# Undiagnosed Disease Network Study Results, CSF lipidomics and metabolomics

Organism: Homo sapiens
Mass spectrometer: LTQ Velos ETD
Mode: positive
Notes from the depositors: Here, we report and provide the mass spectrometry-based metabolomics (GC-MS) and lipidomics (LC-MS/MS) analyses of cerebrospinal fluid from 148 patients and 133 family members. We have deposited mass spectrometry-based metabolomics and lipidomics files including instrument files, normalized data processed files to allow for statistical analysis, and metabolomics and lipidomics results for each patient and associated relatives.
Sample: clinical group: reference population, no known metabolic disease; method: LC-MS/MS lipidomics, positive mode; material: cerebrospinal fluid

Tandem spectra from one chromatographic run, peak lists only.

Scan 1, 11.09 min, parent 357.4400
MZ & RelativeIntensity \\
265.248 & 32 \\
283.314 & 34 \\
310.376 & 48 \\
311.326 & 67 \\
339.181 & 100 \\
340.198 & 20 \\

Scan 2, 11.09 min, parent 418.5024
MZ & RelativeIntensity \\
98.975 & 21 \\
120.081 & 7 \\
180.102 & 9 \\
358.445 & 100 \\
376.454 & 17 \\
377.459 & 14 \\

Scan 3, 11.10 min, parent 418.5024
MZ & RelativeIntensity \\
180.069 & 4 \\
357.430 & 4 \\
358.410 & 100 \\
359.416 & 20 \\
376.347 & 6 \\
377.383 & 2 \\
386.270 & 2 \\

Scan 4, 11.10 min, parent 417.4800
MZ & RelativeIntensity \\
98.975 & 3 \\
174.149 & 2 \\
283.263 & 1 \\
357.146 & 1 \\
357.437 & 16 \\
358.352 & 1 \\
361.105 & 1 \\
375.443 & 2 \\
376.456 & 15 \\
417.482 & 100 \\

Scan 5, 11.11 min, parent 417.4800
MZ & RelativeIntensity \\
358.422 & 100 \\
375.369 & 3 \\
376.393 & 12 \\

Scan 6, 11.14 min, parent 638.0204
MZ & RelativeIntensity \\
147.099 & 2 \\
147.117 & 3 \\
197.094 & 2 \\
247.086 & 2 \\
253.098 & 3 \\
292.189 & 2 \\
334.122 & 3 \\
337.025 & 12 \\
337.385 & 3 \\
393.087 & 27 \\
394.088 & 6 \\
444.872 & 3 \\
469.114 & 5 \\
525.180 & 43 \\
526.183 & 34 \\
539.307 & 3 \\
581.242 & 100 \\
582.246 & 93 \\
611.264 & 3 \\

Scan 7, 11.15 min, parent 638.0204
MZ & RelativeIntensity \\
525.217 & 3 \\
581.199 & 100 \\
582.186 & 63 \\
620.428 & 2 \\
629.361 & 4 \\

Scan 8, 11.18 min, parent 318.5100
MZ & RelativeIntensity \\
112.137 & 23 \\
121.154 & 7 \\
127.166 & 100 \\
134.126 & 7 \\
136.148 & 8 \\
150.106 & 12 \\
153.141 & 9 \\
158.098 & 20 \\
208.053 & 19 \\
270.055 & 18 \\
278.337 & 6 \\

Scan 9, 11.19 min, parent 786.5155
MZ & RelativeIntensity \\
311.384 & 10 \\
374.295 & 32 \\
467.279 & 6 \\
533.239 & 100 \\
568.410 & 14 \\
700.396 & 11 \\
701.157 & 35 \\
701.893 & 12 \\
703.848 & 7 \\
704.913 & 25 \\
717.991 & 12 \\
719.050 & 6 \\
726.286 & 7 \\
728.307 & 11 \\
729.097 & 6 \\
730.252 & 10 \\
740.582 & 7 \\
741.416 & 10 \\
750.301 & 6 \\
751.657 & 5 \\
767.760 & 5 \\
769.613 & 16 \\

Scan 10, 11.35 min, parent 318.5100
MZ & RelativeIntensity \\
136.174 & 51 \\
139.177 & 69 \\
154.190 & 100 \\
165.153 & 56 \\
169.188 & 75 \\
214.216 & 67 \\
300.958 & 66 \\

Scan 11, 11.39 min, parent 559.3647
MZ & RelativeIntensity \\
241.052 & 13 \\
295.105 & 6 \\
321.121 & 35 \\
353.289 & 22 \\
360.397 & 5 \\
389.686 & 9 \\
405.424 & 6 \\
421.367 & 8 \\
429.497 & 6 \\
435.412 & 12 \\
447.295 & 15 \\
457.463 & 6 \\
460.527 & 5 \\
499.267 & 12 \\
501.263 & 11 \\
503.304 & 100 \\
523.481 & 12 \\
526.864 & 26 \\
540.334 & 38 \\
541.427 & 100 \\
542.353 & 16 \\
550.453 & 9 \\

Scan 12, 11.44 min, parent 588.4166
MZ & RelativeIntensity \\
313.223 & 25 \\
357.332 & 8 \\
361.023 & 9 \\
392.331 & 11 \\
439.342 & 8 \\
445.233 & 12 \\
466.372 & 11 \\
469.461 & 14 \\
485.485 & 12 \\
501.293 & 100 \\
502.179 & 11 \\
503.370 & 22 \\
519.159 & 16 \\
531.086 & 30 \\
539.554 & 10 \\
545.410 & 23 \\
546.479 & 8 \\
551.635 & 8 \\
569.760 & 25 \\
570.577 & 62 \\
571.506 & 36 \\
579.095 & 8 \\

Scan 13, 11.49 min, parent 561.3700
MZ & RelativeIntensity \\
253.168 & 4 \\
322.795 & 3 \\
351.221 & 9 \\
361.178 & 5 \\
405.302 & 4 \\
445.188 & 9 \\
446.145 & 4 \\
448.316 & 3 \\
449.197 & 5 \\
463.425 & 22 \\
476.393 & 5 \\
501.298 & 73 \\
502.297 & 100 \\
503.213 & 28 \\
504.230 & 49 \\
505.323 & 46 \\
516.708 & 3 \\
522.937 & 3 \\
525.494 & 5 \\
542.404 & 5 \\
543.410 & 23 \\
544.398 & 5 \\

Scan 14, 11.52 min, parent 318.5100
MZ & RelativeIntensity \\
95.086 & 79 \\
96.121 & 13 \\
111.094 & 100 \\
122.070 & 11 \\
134.113 & 20 \\
153.146 & 3 \\
198.161 & 4 \\
199.175 & 9 \\
206.206 & 3 \\
240.731 & 3 \\
258.109 & 6 \\
263.132 & 6 \\
290.291 & 5 \\
300.275 & 11 \\

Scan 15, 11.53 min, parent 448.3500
MZ & RelativeIntensity \\
141.072 & 31 \\
162.969 & 4 \\
181.180 & 7 \\
182.002 & 3 \\
289.149 & 36 \\
290.218 & 100 \\
307.318 & 11 \\
308.208 & 12 \\
332.332 & 6 \\
335.130 & 4 \\
344.394 & 7 \\
363.344 & 10 \\
364.062 & 5 \\
388.125 & 14 \\
390.174 & 8 \\
391.208 & 18 \\
392.225 & 31 \\
395.272 & 6 \\
410.447 & 4 \\
413.365 & 4 \\
430.429 & 19 \\
431.983 & 5 \\

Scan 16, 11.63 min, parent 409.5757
MZ & RelativeIntensity \\
109.069 & 100 \\
110.062 & 3 \\
297.108 & 5 \\
324.005 & 2 \\
351.354 & 4 \\
352.286 & 2 \\
354.238 & 9 \\
373.154 & 3 \\
376.759 & 15 \\
378.380 & 4 \\
391.403 & 22 \\
392.352 & 8 \\

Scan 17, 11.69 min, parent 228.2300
MZ & RelativeIntensity \\
71.101 & 5 \\
95.061 & 10 \\
100.093 & 5 \\
120.009 & 4 \\
123.162 & 11 \\
129.112 & 12 \\
130.034 & 20 \\
150.168 & 3 \\
155.057 & 12 \\
164.912 & 8 \\
168.201 & 12 \\
169.046 & 5 \\
170.144 & 18 \\
175.152 & 17 \\
184.195 & 5 \\
186.108 & 9 \\
187.018 & 4 \\
193.180 & 87 \\
209.230 & 4 \\
210.145 & 46 \\
211.137 & 100 \\
226.004 & 7 \\

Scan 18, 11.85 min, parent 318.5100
MZ & RelativeIntensity \\
122.066 & 100 \\
168.153 & 68 \\
182.066 & 83 \\
188.241 & 87 \\
256.881 & 45 \\
258.967 & 45 \\
260.042 & 54 \\
262.244 & 47 \\
276.148 & 56 \\
298.684 & 51 \\
300.366 & 88 \\

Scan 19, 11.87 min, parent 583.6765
MZ & RelativeIntensity \\
219.229 & 63 \\
311.333 & 10 \\
493.422 & 39 \\
498.075 & 34 \\
499.003 & 34 \\
508.896 & 8 \\
510.177 & 7 \\
522.538 & 7 \\
523.182 & 40 \\
523.817 & 12 \\
524.630 & 15 \\
525.414 & 100 \\
526.205 & 18 \\
527.162 & 44 \\
538.677 & 8 \\
541.016 & 10 \\
547.229 & 13 \\
551.437 & 21 \\
553.410 & 10 \\
554.330 & 8 \\
565.244 & 46 \\
566.399 & 31 \\

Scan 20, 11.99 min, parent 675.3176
MZ & RelativeIntensity \\
469.114 & 12 \\
470.062 & 1 \\
675.324 & 100 \\

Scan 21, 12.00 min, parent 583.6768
MZ & RelativeIntensity \\
219.108 & 100 \\
283.242 & 10 \\
415.174 & 8 \\
465.237 & 8 \\
493.550 & 23 \\
498.471 & 22 \\
499.257 & 19 \\
501.207 & 8 \\
523.248 & 40 \\
524.412 & 34 \\
525.405 & 46 \\
526.438 & 10 \\
527.282 & 19 \\
541.698 & 9 \\
547.228 & 12 \\
548.368 & 12 \\
551.368 & 19 \\
555.168 & 13 \\
565.265 & 42 \\
566.371 & 45 \\
567.327 & 18 \\
574.243 & 15 \\

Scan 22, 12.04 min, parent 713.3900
MZ & RelativeIntensity \\
343.125 & 2 \\
395.204 & 3 \\
429.246 & 3 \\
467.339 & 9 \\
468.495 & 4 \\
495.429 & 3 \\
595.473 & 2 \\
601.412 & 3 \\
628.156 & 14 \\
628.896 & 5 \\
653.135 & 19 \\
654.318 & 39 \\
655.279 & 100 \\
656.333 & 3 \\
677.298 & 6 \\
683.359 & 2 \\
694.410 & 3 \\
695.441 & 3 \\
704.737 & 4 \\

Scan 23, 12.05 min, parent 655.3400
MZ & RelativeIntensity \\
281.131 & 2 \\
282.133 & 2 \\
297.125 & 1 \\
311.141 & 3 \\
312.144 & 4 \\
313.145 & 2 \\
337.193 & 2 \\
338.196 & 3 \\
339.198 & 2 \\
367.203 & 3 \\
368.207 & 4 \\
369.209 & 3 \\
542.215 & 4 \\
543.217 & 7 \\
597.276 & 2 \\
598.277 & 19 \\
599.280 & 45 \\
623.320 & 1 \\
655.342 & 100 \\

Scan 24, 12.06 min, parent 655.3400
MZ & RelativeIntensity \\
339.196 & 2 \\
340.166 & 3 \\
341.167 & 2 \\
542.230 & 3 \\
543.235 & 5 \\
597.293 & 4 \\
598.348 & 41 \\
599.286 & 100 \\
599.957 & 2 \\
623.293 & 5 \\

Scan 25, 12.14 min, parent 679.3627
MZ & RelativeIntensity \\
207.034 & 2 \\
231.264 & 13 \\
479.185 & 23 \\
597.522 & 5 \\
623.468 & 6 \\
635.856 & 29 \\
662.317 & 100 \\
663.197 & 22 \\
670.481 & 17 \\

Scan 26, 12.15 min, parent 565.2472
MZ & RelativeIntensity \\
215.123 & 4 \\
241.179 & 4 \\
271.185 & 10 \\
279.066 & 5 \\
335.144 & 18 \\
453.118 & 6 \\
509.143 & 100 \\
509.771 & 3 \\
565.244 & 4 \\

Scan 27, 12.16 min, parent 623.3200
MZ & RelativeIntensity \\
147.117 & 2 \\
148.120 & 1 \\
223.052 & 1 \\
239.048 & 1 \\
244.997 & 2 \\
280.117 & 1 \\
295.109 & 1 \\
296.113 & 1 \\
321.030 & 1 \\
377.091 & 1 \\
378.095 & 2 \\
379.096 & 1 \\
433.154 & 7 \\
434.157 & 16 \\
435.160 & 12 \\
511.187 & 1 \\
567.252 & 1 \\
623.317 & 100 \\

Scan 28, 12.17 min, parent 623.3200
MZ & RelativeIntensity \\
241.242 & 5 \\
242.278 & 4 \\
271.166 & 6 \\
272.202 & 9 \\
273.267 & 7 \\
279.137 & 4 \\
280.099 & 5 \\
335.268 & 5 \\
336.163 & 8 \\
337.223 & 6 \\
377.142 & 5 \\
378.078 & 6 \\
433.147 & 24 \\
434.147 & 49 \\
435.135 & 30 \\
455.208 & 5 \\
509.335 & 5 \\
510.216 & 19 \\
511.179 & 30 \\
565.245 & 4 \\
566.241 & 31 \\
567.233 & 100 \\

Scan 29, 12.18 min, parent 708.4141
MZ & RelativeIntensity \\
276.070 & 6 \\
382.265 & 11 \\
430.460 & 6 \\
442.208 & 8 \\
465.248 & 12 \\
497.400 & 5 \\
502.403 & 4 \\
513.370 & 6 \\
546.875 & 4 \\
590.409 & 5 \\
591.871 & 5 \\
620.514 & 10 \\
621.327 & 100 \\
622.249 & 80 \\
623.839 & 6 \\
625.054 & 5 \\
650.212 & 14 \\
652.460 & 6 \\
665.583 & 13 \\
668.971 & 9 \\
676.633 & 5 \\
682.609 & 5 \\

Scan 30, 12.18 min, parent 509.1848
MZ & RelativeIntensity \\
223.026 & 14 \\
279.106 & 9 \\
397.041 & 5 \\
453.047 & 100 \\
453.688 & 3 \\

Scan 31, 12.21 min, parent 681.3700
MZ & RelativeIntensity \\
262.305 & 3 \\
566.198 & 2 \\
583.293 & 3 \\
621.295 & 26 \\
622.274 & 100 \\
625.170 & 3 \\
639.318 & 10 \\
662.351 & 2 \\
663.382 & 5 \\

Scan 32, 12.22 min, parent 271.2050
MZ & RelativeIntensity \\
121.062 & 6 \\
159.117 & 44 \\
173.189 & 2 \\
187.241 & 2 \\
213.195 & 3 \\
215.133 & 100 \\
243.288 & 2 \\

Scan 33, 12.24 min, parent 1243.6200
MZ & RelativeIntensity \\
567.237 & 2 \\
621.262 & 53 \\
622.295 & 100 \\
623.289 & 60 \\

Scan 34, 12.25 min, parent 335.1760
MZ & RelativeIntensity \\
192.999 & 3 \\
205.112 & 4 \\
213.139 & 8 \\
215.204 & 7 \\
223.044 & 21 \\
231.138 & 2 \\
243.158 & 39 \\
249.070 & 4 \\
269.252 & 2 \\
271.180 & 36 \\
277.125 & 8 \\
279.107 & 100 \\
281.132 & 7 \\
305.144 & 3 \\

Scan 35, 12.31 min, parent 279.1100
MZ & RelativeIntensity \\
149.038 & 22 \\
159.087 & 4 \\
167.105 & 4 \\
187.103 & 8 \\
193.087 & 4 \\
205.055 & 100 \\
215.134 & 33 \\
223.059 & 75 \\

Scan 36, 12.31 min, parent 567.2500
MZ & RelativeIntensity \\
215.143 & 21 \\
216.146 & 15 \\
217.149 & 11 \\
223.052 & 26 \\
224.055 & 25 \\
225.057 & 9 \\
271.206 & 10 \\
272.209 & 20 \\
273.212 & 22 \\
279.114 & 16 \\
280.117 & 32 \\
281.120 & 16 \\
336.183 & 10 \\
337.183 & 7 \\
377.091 & 27 \\
378.094 & 32 \\
379.098 & 14 \\
454.125 & 21 \\
455.129 & 37 \\
510.186 & 26 \\
511.191 & 86 \\
567.254 & 100 \\

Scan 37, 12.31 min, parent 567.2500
MZ & RelativeIntensity \\
215.107 & 2 \\
271.305 & 4 \\
272.247 & 4 \\
273.205 & 5 \\
279.080 & 2 \\
280.128 & 2 \\
281.180 & 3 \\
335.183 & 5 \\
336.168 & 6 \\
337.160 & 8 \\
454.185 & 2 \\
455.188 & 5 \\
509.372 & 3 \\
510.270 & 33 \\
511.180 & 100 \\

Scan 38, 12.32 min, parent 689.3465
MZ & RelativeIntensity \\
461.429 & 3 \\
503.804 & 4 \\
527.450 & 3 \\
577.186 & 6 \\
594.043 & 3 \\
604.262 & 7 \\
612.431 & 2 \\
620.194 & 3 \\
621.255 & 100 \\
622.221 & 4 \\
627.057 & 2 \\
629.120 & 6 \\
630.867 & 2 \\
632.234 & 3 \\
633.227 & 13 \\
651.190 & 3 \\
653.507 & 4 \\
659.347 & 2 \\
667.010 & 3 \\
671.763 & 12 \\
672.568 & 15 \\

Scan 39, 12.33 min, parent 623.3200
MZ & RelativeIntensity \\
147.117 & 2 \\
148.120 & 1 \\
216.146 & 1 \\
223.051 & 1 \\
224.056 & 1 \\
244.998 & 1 \\
271.206 & 1 \\
272.208 & 2 \\
273.212 & 1 \\
279.115 & 1 \\
280.120 & 1 \\
281.119 & 1 \\
378.096 & 1 \\
433.154 & 5 \\
434.157 & 12 \\
435.160 & 12 \\
454.123 & 1 \\
455.128 & 1 \\
510.189 & 2 \\
511.191 & 3 \\
567.252 & 1 \\
623.317 & 100 \\

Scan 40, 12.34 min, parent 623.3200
MZ & RelativeIntensity \\
241.215 & 4 \\
242.188 & 4 \\
243.174 & 4 \\
271.218 & 5 \\
272.217 & 7 \\
273.228 & 5 \\
279.147 & 3 \\
280.136 & 3 \\
335.194 & 5 \\
336.202 & 10 \\
337.216 & 8 \\
433.157 & 3 \\
434.158 & 6 \\
435.200 & 5 \\
455.125 & 2 \\
509.112 & 2 \\
510.215 & 15 \\
511.201 & 31 \\
566.208 & 28 \\
567.239 & 100 \\
567.926 & 2 \\
623.322 & 54 \\

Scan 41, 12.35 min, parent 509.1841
MZ & RelativeIntensity \\
223.043 & 12 \\
279.078 & 8 \\
397.033 & 5 \\
453.064 & 100 \\
453.677 & 3 \\

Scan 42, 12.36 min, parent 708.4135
MZ & RelativeIntensity \\
277.239 & 25 \\
341.286 & 21 \\
403.291 & 24 \\
442.276 & 28 \\
488.516 & 29 \\
578.513 & 25 \\
609.528 & 38 \\
610.625 & 21 \\
621.540 & 62 \\
622.341 & 66 \\
623.068 & 40 \\
632.099 & 16 \\
647.350 & 40 \\
651.207 & 15 \\
652.532 & 17 \\
655.736 & 23 \\
658.601 & 20 \\
668.341 & 43 \\
679.756 & 19 \\
689.830 & 100 \\
690.474 & 17 \\
691.491 & 23 \\

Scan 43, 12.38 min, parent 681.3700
MZ & RelativeIntensity \\
317.355 & 4 \\
384.358 & 3 \\
518.675 & 3 \\
565.269 & 4 \\
566.240 & 4 \\
580.979 & 3 \\
596.083 & 5 \\
596.742 & 6 \\
605.513 & 3 \\
611.692 & 3 \\
621.373 & 50 \\
622.311 & 100 \\
623.287 & 7 \\
639.360 & 5 \\
641.681 & 3 \\
642.990 & 3 \\
645.288 & 6 \\
651.533 & 7 \\
663.696 & 24 \\
664.542 & 3 \\
673.062 & 11 \\
675.188 & 4 \\

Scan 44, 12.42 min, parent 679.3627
MZ & RelativeIntensity \\
236.109 & 7 \\
279.139 & 12 \\
301.177 & 17 \\
345.237 & 7 \\
359.355 & 8 \\
436.274 & 21 \\
514.495 & 8 \\
561.080 & 25 \\
577.063 & 17 \\
591.470 & 29 \\
594.138 & 62 \\
595.292 & 9 \\
597.505 & 13 \\
619.399 & 20 \\
621.354 & 29 \\
643.166 & 15 \\
661.719 & 100 \\
662.628 & 95 \\

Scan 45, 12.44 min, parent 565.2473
MZ & RelativeIntensity \\
215.120 & 4 \\
241.240 & 3 \\
271.183 & 13 \\
279.084 & 6 \\
335.119 & 20 \\
453.205 & 5 \\
509.184 & 100 \\
547.544 & 3 \\
548.385 & 2 \\

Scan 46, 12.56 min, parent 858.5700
MZ & RelativeIntensity \\
505.185 & 16 \\
558.048 & 17 \\
640.379 & 22 \\
720.646 & 18 \\
721.509 & 28 \\
740.211 & 15 \\
773.078 & 100 \\
774.065 & 77 \\
781.667 & 29 \\
795.328 & 19 \\
798.831 & 15 \\
800.045 & 68 \\
801.755 & 25 \\
802.506 & 42 \\
814.091 & 35 \\
821.093 & 14 \\
822.418 & 28 \\
832.579 & 19 \\
839.463 & 24 \\
840.571 & 57 \\
841.570 & 34 \\
843.107 & 17 \\

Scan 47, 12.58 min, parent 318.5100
MZ & RelativeIntensity \\
79.108 & 62 \\
96.135 & 42 \\
110.146 & 56 \\
122.154 & 27 \\
143.120 & 62 \\
148.127 & 34 \\
168.150 & 17 \\
175.217 & 40 \\
189.191 & 100 \\
222.245 & 57 \\
232.941 & 42 \\
237.288 & 28 \\
251.277 & 20 \\
258.968 & 24 \\
260.138 & 51 \\
263.056 & 50 \\
274.230 & 22 \\
280.140 & 17 \\
281.949 & 31 \\
300.210 & 96 \\
300.998 & 67 \\
309.711 & 42 \\

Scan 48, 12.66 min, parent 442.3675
MZ & RelativeIntensity \\
186.113 & 3 \\
219.210 & 10 \\
257.170 & 8 \\
306.358 & 17 \\
313.055 & 100 \\
357.098 & 38 \\
357.950 & 7 \\
367.756 & 20 \\
368.741 & 35 \\
369.359 & 84 \\
382.262 & 22 \\
383.203 & 12 \\
385.277 & 15 \\
399.471 & 4 \\
401.948 & 5 \\
404.112 & 6 \\
406.319 & 5 \\
407.112 & 4 \\
410.342 & 3 \\
423.777 & 3 \\
424.393 & 40 \\
425.397 & 25 \\

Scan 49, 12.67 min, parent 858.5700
MZ & RelativeIntensity \\
506.289 & 17 \\
640.363 & 20 \\
661.679 & 17 \\
715.174 & 22 \\
721.719 & 29 \\
760.950 & 17 \\
773.239 & 100 \\
774.031 & 42 \\
777.315 & 23 \\
781.551 & 36 \\
795.528 & 24 \\
798.422 & 45 \\
799.278 & 35 \\
800.348 & 65 \\
801.372 & 27 \\
802.516 & 62 \\
814.919 & 25 \\
822.438 & 59 \\
835.059 & 20 \\
839.063 & 43 \\
840.478 & 78 \\
841.531 & 25 \\

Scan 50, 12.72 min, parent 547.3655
MZ & RelativeIntensity \\
219.235 & 5 \\
237.272 & 11 \\
291.937 & 7 \\
329.238 & 7 \\
337.329 & 10 \\
413.184 & 5 \\
429.123 & 7 \\
435.169 & 5 \\
461.917 & 12 \\
473.415 & 6 \\
487.275 & 17 \\
488.448 & 9 \\
489.307 & 11 \\
491.435 & 7 \\
511.237 & 7 \\
515.453 & 6 \\
517.493 & 4 \\
528.640 & 21 \\
529.430 & 61 \\
530.442 & 100 \\
538.206 & 5 \\
538.814 & 6 \\

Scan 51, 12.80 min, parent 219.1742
MZ & RelativeIntensity \\
82.989 & 16 \\
119.079 & 3 \\
133.054 & 10 \\
135.156 & 26 \\
141.185 & 2 \\
159.096 & 40 \\
159.962 & 7 \\
161.131 & 14 \\
163.141 & 100 \\
172.128 & 12 \\
177.009 & 3 \\
177.985 & 23 \\
183.168 & 4 \\
201.952 & 12 \\
203.221 & 22 \\

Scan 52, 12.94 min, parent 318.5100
MZ & RelativeIntensity \\
81.115 & 21 \\
108.106 & 35 \\
109.107 & 44 \\
157.096 & 21 \\
161.004 & 26 \\
165.108 & 35 \\
174.161 & 19 \\
189.214 & 31 \\
203.225 & 24 \\
231.031 & 16 \\
233.010 & 64 \\
236.060 & 41 \\
243.247 & 38 \\
258.167 & 31 \\
259.069 & 37 \\
260.114 & 59 \\
260.911 & 39 \\
263.067 & 93 \\
276.303 & 56 \\
277.135 & 38 \\
300.247 & 90 \\
301.147 & 100 \\

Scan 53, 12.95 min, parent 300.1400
MZ & RelativeIntensity \\
147.149 & 1 \\
154.133 & 2 \\
164.212 & 2 \\
168.033 & 2 \\
184.068 & 3 \\
198.246 & 1 \\
200.091 & 1 \\
225.264 & 2 \\
239.972 & 4 \\
241.049 & 4 \\
242.227 & 2 \\
243.125 & 2 \\
245.122 & 5 \\
256.034 & 1 \\
257.211 & 6 \\
258.165 & 1 \\
259.052 & 2 \\
264.003 & 2 \\
271.309 & 1 \\
282.061 & 21 \\
283.263 & 24 \\
300.144 & 100 \\

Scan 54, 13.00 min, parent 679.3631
MZ & RelativeIntensity \\
336.231 & 3 \\
468.161 & 3 \\
479.313 & 3 \\
573.310 & 2 \\
593.748 & 14 \\
594.645 & 18 \\
597.482 & 6 \\
605.661 & 7 \\
616.126 & 3 \\
618.527 & 3 \\
619.269 & 14 \\
620.078 & 4 \\
620.999 & 10 \\
621.676 & 12 \\
635.178 & 4 \\
637.276 & 3 \\
641.934 & 2 \\
643.221 & 7 \\
653.359 & 4 \\
661.417 & 47 \\
662.467 & 100 \\
670.554 & 3 \\

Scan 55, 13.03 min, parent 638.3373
MZ & RelativeIntensity \\
337.022 & 4 \\
338.027 & 3 \\
393.085 & 9 \\
394.090 & 8 \\
470.121 & 3 \\
525.179 & 11 \\
526.184 & 35 \\
581.242 & 14 \\
582.246 & 100 \\

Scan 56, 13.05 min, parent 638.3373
MZ & RelativeIntensity \\
526.160 & 2 \\
553.015 & 4 \\
578.358 & 3 \\
580.189 & 3 \\
581.268 & 20 \\
582.215 & 100 \\
620.223 & 2 \\
621.186 & 4 \\
629.388 & 3 \\

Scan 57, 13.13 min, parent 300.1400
MZ & RelativeIntensity \\
81.002 & 3 \\
109.097 & 8 \\
110.111 & 5 \\
151.121 & 5 \\
157.104 & 2 \\
164.121 & 4 \\
168.141 & 5 \\
197.191 & 7 \\
214.960 & 3 \\
223.191 & 7 \\
225.107 & 5 \\
227.167 & 2 \\
237.841 & 4 \\
240.174 & 22 \\
240.993 & 13 \\
243.049 & 6 \\
244.888 & 34 \\
257.136 & 14 \\
258.088 & 19 \\
271.971 & 5 \\
282.250 & 67 \\
283.138 & 100 \\

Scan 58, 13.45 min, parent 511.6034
MZ & RelativeIntensity \\
192.248 & 11 \\
257.176 & 10 \\
311.179 & 40 \\
390.169 & 10 \\
426.006 & 11 \\
426.951 & 22 \\
429.213 & 19 \\
442.878 & 12 \\
450.931 & 49 \\
452.188 & 12 \\
453.143 & 66 \\
454.052 & 32 \\
455.319 & 78 \\
465.915 & 16 \\
469.011 & 18 \\
475.266 & 27 \\
479.411 & 28 \\
481.110 & 9 \\
493.358 & 100 \\
494.406 & 58 \\
503.041 & 54 \\
504.212 & 17 \\

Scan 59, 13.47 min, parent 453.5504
MZ & RelativeIntensity \\
111.103 & 13 \\
153.076 & 100 \\
154.113 & 5 \\

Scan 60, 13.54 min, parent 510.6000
MZ & RelativeIntensity \\
222.982 & 6 \\
284.818 & 6 \\
352.958 & 11 \\
357.182 & 6 \\
424.995 & 19 \\
426.021 & 14 \\
428.460 & 13 \\
429.274 & 7 \\
437.201 & 8 \\
450.225 & 38 \\
451.178 & 11 \\
452.301 & 77 \\
454.205 & 18 \\
455.377 & 17 \\
465.475 & 11 \\
468.237 & 6 \\
474.354 & 18 \\
475.485 & 8 \\
483.064 & 7 \\
492.410 & 52 \\
493.394 & 100 \\
501.324 & 12 \\

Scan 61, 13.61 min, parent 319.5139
MZ & RelativeIntensity \\
151.147 & 3 \\
191.109 & 3 \\
259.101 & 3 \\
261.198 & 2 \\
263.030 & 100 \\
264.056 & 7 \\
287.260 & 3 \\
301.183 & 11 \\

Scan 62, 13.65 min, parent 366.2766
MZ & RelativeIntensity \\
85.059 & 2 \\
89.092 & 6 \\
120.958 & 100 \\
211.182 & 28 \\
229.166 & 15 \\
348.114 & 2 \\

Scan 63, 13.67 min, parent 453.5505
MZ & RelativeIntensity \\
111.066 & 7 \\
153.077 & 79 \\
154.080 & 2 \\
453.551 & 100 \\
